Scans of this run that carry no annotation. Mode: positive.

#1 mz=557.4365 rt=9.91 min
10-100%: 145.1055 165.0556 166.0950 235.1094 244.2153 272.2379 274.1006 386.2258 446.2455 498.3019 499.3683 536.3388 555.4088 557.4375

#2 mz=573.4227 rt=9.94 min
10-100%: 247.1049 248.1260 331.2363 377.2361 400.2448 460.2695 461.2980 462.3063 573.4246
0-10%: 211.0968 223.0555 237.1133 239.0556 248.0919

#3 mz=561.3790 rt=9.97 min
10-100%: 107.0920 174.1869 211.0772 212.7904 237.1112 274.2614 362.2377 389.2288 521.3148 522.3185 558.3783 559.3817 559.5057 561.3764

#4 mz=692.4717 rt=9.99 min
10-100%: 551.5073 610.4645 632.4517 633.4531 689.5153 690.5230 692.4715
0-10%: 97.1041 285.1594 498.3452 499.3605 552.5111 581.3492 611.4690

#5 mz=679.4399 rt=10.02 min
10-100%: 195.1028 223.1453 239.0930 423.2879 477.3199 478.3256 495.2657 551.3276 577.4592 607.3941 608.3900 663.4485 677.4175 679.4361

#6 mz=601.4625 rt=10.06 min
10-100%: 421.2556 431.2841 599.4108 601.4636
0-10%: 85.1015 97.0859 176.0721 224.0851 333.1322 375.2088 556.5371 557.3787 577.4155 587.6976

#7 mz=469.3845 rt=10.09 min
10-100%: 469.3859
0-10%: 116.0794 123.1180 163.0086 185.8916 198.9674 205.1916 242.9555 353.2567 370.1706 427.2169 435.3166 451.3596 467.3394

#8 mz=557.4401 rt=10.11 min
10-100%: 557.4384
0-10%: 58.9625 158.9683 231.0974 254.1346 338.2914 342.0200 397.2783 433.5197 461.4386 467.3590 495.3714 499.4163 515.3205

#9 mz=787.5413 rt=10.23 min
10-100%: 105.0679 117.0925 121.0162 178.1068 276.0972 417.2992 443.2537 464.3499 497.1397 506.2632 705.5472 727.5140 784.7036 787.5391

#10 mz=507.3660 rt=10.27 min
10-100%: 130.0738 158.9684 197.0842 282.1037 288.1814 288.2354 346.6530 354.3120 393.2264 394.2567 395.2418 465.3322 505.3560 507.3669

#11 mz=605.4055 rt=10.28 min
10-100%: 225.0774 297.2108 322.1625 433.2556 434.2897 493.2777 495.2626 551.3305 603.4089 605.4020
0-10%: 95.0890 270.1287 490.3174 545.3751

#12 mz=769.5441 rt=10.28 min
10-100%: 215.1485 315.2213 317.1514 332.1558 334.1664 389.1499 390.2055 408.2386 487.3586 709.5084 712.4620 713.4802 767.5066 769.5327

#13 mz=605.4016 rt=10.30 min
10-100%: 161.0579 225.0752 322.1713 433.2580 490.3138 493.2772 602.4379 603.4413 605.4008
0-10%: 227.0886 381.1500 491.3198 495.2833 545.3729

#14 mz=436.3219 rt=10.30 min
10-100%: 436.3201
0-10%: 137.0805 149.0279 149.0449 162.0509 162.0711 167.1079 182.0417 232.9869 293.6809 339.2935 380.2630 396.4145 406.2755

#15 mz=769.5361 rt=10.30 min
10-100%: 176.0682 195.0093 334.1657 352.1830 389.2022 421.2554 430.2975 605.4058 769.5367
0-10%: 225.7734 270.1546 288.1659 335.1631 709.5151

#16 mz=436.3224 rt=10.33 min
10-100%: 184.8863 286.2611 380.2643 416.4192 436.3218
0-10%: 98.1036 135.0078 163.1512 164.0640 197.1065 224.1040 237.1413 342.7776 364.9768

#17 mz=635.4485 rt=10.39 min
10-100%: 307.1240 363.1721 419.2323 475.2951 521.3026 522.3071 523.3199 633.4354 633.4932 635.4498
0-10%: 80.9504 307.0996 409.1803 503.2912

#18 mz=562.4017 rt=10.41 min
10-100%: 97.1019 251.0483 282.2790 307.1119 308.1169 310.3119 363.1711 364.1808 419.2324 420.2372 475.2977 476.2945
0-10%: 134.0140 559.5164

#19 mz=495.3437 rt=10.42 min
10-100%: 90.9802 105.0669 119.0931 125.9065 242.8507 336.8060 383.2248 393.4438 433.3454 437.1776 455.3155 456.3239 493.2170 495.3447

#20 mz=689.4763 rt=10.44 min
10-100%: 169.0590 308.1549 514.3116 515.3148 626.4451 627.4469 629.4537 632.4520 645.3816 685.4502 686.4555 686.9338 687.4542 689.4763

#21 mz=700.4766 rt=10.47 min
10-100%: 90.9802 226.9520 247.1791 264.1245 274.1442 320.1494 362.9239 394.2264 588.3591 697.5139 698.4537 698.5165 698.9543 700.4720

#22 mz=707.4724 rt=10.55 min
10-100%: 253.0823 435.0379 445.2766 552.3242 646.4669 647.4670 663.4464 664.4548 703.4998 704.4811 704.9728 705.4610 705.4702 707.4702

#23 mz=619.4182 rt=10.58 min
10-100%: 93.0737 132.0943 190.9063 210.9606 348.2486 363.1774 507.2916 507.3588 508.2951 554.3820 563.3433 578.4286 617.3869 619.4131

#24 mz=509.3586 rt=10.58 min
10-100%: 95.0867 116.9182 175.0348 184.8953 191.0272 280.8671 331.8491 337.9644 397.2377 441.3006 469.3189 469.3487 506.3339 509.3560

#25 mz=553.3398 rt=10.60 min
10-100%: 205.1059 244.8552 264.7636 283.8167 300.0609 441.2127 497.2794 498.2841 499.3488 550.6240 550.8959 551.6286
0-10%: 80.9467 227.1338

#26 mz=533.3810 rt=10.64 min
10-100%: 158.9731 226.9537 260.9546 281.2956 282.2807 298.9932 299.3077 378.3895 403.2870 530.4202 530.8377 531.3250 531.4786 533.3803

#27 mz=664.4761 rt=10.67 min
10-100%: 184.8852 290.2131 380.2038 440.2363 492.3277 494.4540 537.5513 551.3184 552.3529 553.3521 607.3907 661.4737 662.4826 664.4809

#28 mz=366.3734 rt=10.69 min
10-100%: 79.0535 97.1000 119.0910 128.9539 135.1140 138.1299 149.0692 184.1753 184.2020 184.8912 247.2416 282.9242 324.3466 366.3681

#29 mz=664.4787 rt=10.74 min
10-100%: 260.1270 278.1419 334.1986 336.2144 380.2127 440.2252 506.3449 511.5607 552.3524 553.3623 607.3883 661.4628 662.4896 664.4784

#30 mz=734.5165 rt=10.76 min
10-100%: 151.1075 152.0302 177.0712 177.1267 286.0757 287.0954 292.9250 604.3845 617.4591 683.9114 692.4482 731.4409 732.5212 734.5151

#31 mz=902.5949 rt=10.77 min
10-100%: 175.1349 243.9732 270.8574 364.1638 455.1904 621.4172 719.5435 732.9847 734.5087 737.4748 750.5861 836.3467 898.7393 902.5966

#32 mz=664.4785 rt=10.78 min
10-100%: 198.8794 216.1411 278.1379 328.3715 495.2888 533.3367 550.3698 551.3736 552.3519 607.3917 662.4967 664.4844
0-10%: 551.3298 556.4069

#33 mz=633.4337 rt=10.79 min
10-100%: 105.0362 149.0592 158.9643 175.0374 184.9064 231.1031 291.2361 363.1667 409.1812 422.3987 521.3023 631.3979 631.4951 633.4305

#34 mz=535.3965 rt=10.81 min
10-100%: 281.2902 282.2787 283.2887 299.3053 535.3901
0-10%: 137.1432 195.1018 281.1510 312.7445 333.1947 371.1698 421.2655 422.2559 533.2635

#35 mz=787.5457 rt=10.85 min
10-100%: 616.4376 667.7830 675.4333 705.5424 727.5226 727.5757 728.5176 786.0042 787.5432
0-10%: 86.0968 87.0438 414.0655 631.4182 706.5632

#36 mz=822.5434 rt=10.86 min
10-100%: 107.0472 133.0882 186.1198 273.1658 283.1181 284.1167 451.2887 533.9117 580.4249 785.5018 818.5632 819.5251 820.5339 822.5430

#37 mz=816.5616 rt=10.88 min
10-100%: 814.5410 816.5642
0-10%: 192.0463 217.1040 283.1273 293.1742 320.1491 323.1159 362.1583 417.2440 554.8770 740.9688 756.5432 815.0317

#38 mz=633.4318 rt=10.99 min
10-100%: 521.3077 522.3115 523.3250 631.3991 633.4331
0-10%: 95.0867 162.0503 223.0499 330.1167 386.1189 409.1823 426.3292 506.9961 576.3508

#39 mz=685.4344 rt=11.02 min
10-100%: 191.8995 223.0645 239.1439 281.3075 300.0613 305.0266 324.9510 355.0672 371.1055 376.8246 430.0840 682.3933 683.4442 685.4355

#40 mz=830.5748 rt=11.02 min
10-100%: 158.9680 334.1646 335.1696 770.5501 828.5547 830.5725
0-10%: 200.1176 229.1428 269.9908 305.2523 313.1768 369.2380 715.3999 719.4629

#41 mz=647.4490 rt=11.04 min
10-100%: 149.0590 211.0618 229.0705 286.1428 287.1440 304.1531 322.1741 378.2284 434.2891 462.2872 475.3046 535.3262 587.4326 647.4468

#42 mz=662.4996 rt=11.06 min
10-100%: 510.5544 662.4970
0-10%: 163.1132 191.1520 219.1797 337.1682 359.1410 429.1573 551.3851 608.3923 659.9785 660.4773 660.6119 660.6732

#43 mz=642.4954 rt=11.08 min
10-100%: 156.0705 163.0753 193.0542 211.0623 218.0100 229.0700 230.0957 268.1881 406.2199 426.3246 535.3297 587.4313 640.4111 640.5449

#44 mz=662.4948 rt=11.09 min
10-100%: 420.3114 550.3690 662.4946
0-10%: 91.0274 105.0070 176.0697 233.0441 312.0835 337.0956 337.1566 466.3351 510.5609 551.3705 633.9417

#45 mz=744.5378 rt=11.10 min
10-100%: 195.0016 589.3102 632.3987 645.3644 646.3640 688.5018 744.5374
0-10%: 242.2123 308.1452 404.3131 465.1510 590.3069 741.4705 742.5240

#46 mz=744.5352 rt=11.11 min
10-100%: 284.1727 590.3034 632.4111 645.3704 646.3737 742.5186 744.5346
0-10%: 106.0756 114.9853 187.0755 518.2572 589.3007 679.2594 700.4468

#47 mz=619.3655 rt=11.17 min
10-100%: 111.1154 124.0970 158.9629 302.8188 316.9804 323.2151 339.3513 415.8420 482.3538 515.3188 574.6917 616.5768 617.5562 619.3641

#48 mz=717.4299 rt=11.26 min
10-100%: 123.1187 195.0040 278.2731 362.9262 497.2825 498.2866 569.4887 577.5270 647.4608 648.4485 649.4624 669.4099 715.5190 717.4321

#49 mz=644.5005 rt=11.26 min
10-100%: 165.0617 175.0383 193.0518 211.0606 212.0652 213.0761 229.0701 304.1506 391.2837 475.3039 535.3240 536.3245 587.4278 589.4500

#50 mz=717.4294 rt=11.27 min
10-100%: 226.9557 497.2814 497.3586 498.2863 499.2839 577.5186 660.3525 717.4332
0-10%: 201.9594 435.1823 459.2221 487.3076 647.4531 687.4752

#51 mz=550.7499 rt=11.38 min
10-100%: 117.1335 123.1474 133.1196 175.1496 176.1068 176.1258 178.1620 241.0730 243.9088 273.1237 345.3049 481.3847 547.4540 550.7530

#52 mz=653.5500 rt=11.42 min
10-100%: 152.8074 192.1358 225.0791 236.1284 262.1125 264.1257 265.1266 266.1315 282.1349 432.2415 544.3644 545.3684 546.3835 651.4490

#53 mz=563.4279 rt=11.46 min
10-100%: 177.1136 226.9477 282.2778 299.3074 319.1047 325.1558 451.3044 493.3890 515.3079 560.3785 560.5181 561.3332 561.3793 563.4257

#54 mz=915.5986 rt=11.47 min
10-100%: 508.8167 915.6021
0-10%: 173.1543 200.1208 258.1685 446.1931 505.3832 507.1455 524.5047 546.8411 712.8990 743.5338 803.4988 832.4595

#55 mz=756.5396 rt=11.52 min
10-100%: 105.0669 122.1021 146.9843 175.0323 226.9473 235.1005 256.1473 320.1501 497.2734 584.3809 696.5020 753.5638 754.5842 756.5397

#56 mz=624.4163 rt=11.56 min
10-100%: 226.9479 252.9723 295.3548 349.9979 429.2935 439.2029 495.2643 496.2701 551.3235 552.3310 607.3859 608.3929 622.2776 622.4809

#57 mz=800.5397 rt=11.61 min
10-100%: 195.1387 342.2444 343.2459
0-10%: 87.0478 151.1478 153.0937 177.1199 177.1615 226.9515 272.0536 312.0848 343.2982

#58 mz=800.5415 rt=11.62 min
10-100%: 195.1397 286.1830 342.2443 343.2480
0-10%: 99.0849 139.0738 151.1504 168.1456 196.1427 200.9492 226.9514 342.0907 344.2509

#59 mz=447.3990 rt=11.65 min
10-100%: 90.9844 118.0827 135.0222 172.0817 175.0418 176.0643 214.9336 243.9466 313.0839 399.2443 406.3050 444.4502 445.2440 445.3360

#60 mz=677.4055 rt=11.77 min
10-100%: 102.1269 139.0774 158.8752 163.1152 177.0867 177.1132 193.1240 289.1600 291.2257 440.1989 454.8546 616.1596 675.4895 677.4072

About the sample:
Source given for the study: Homo sapiens
Acquired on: maXis
Study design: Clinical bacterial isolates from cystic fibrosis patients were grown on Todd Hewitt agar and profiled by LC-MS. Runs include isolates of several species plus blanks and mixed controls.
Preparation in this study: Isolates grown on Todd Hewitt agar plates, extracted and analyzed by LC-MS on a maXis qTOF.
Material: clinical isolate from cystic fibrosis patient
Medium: Todd Hewitt agar
Project: CF Strains Todd Hewitt Agar
Keywords: Cystic fibrosis, bacterial isolates
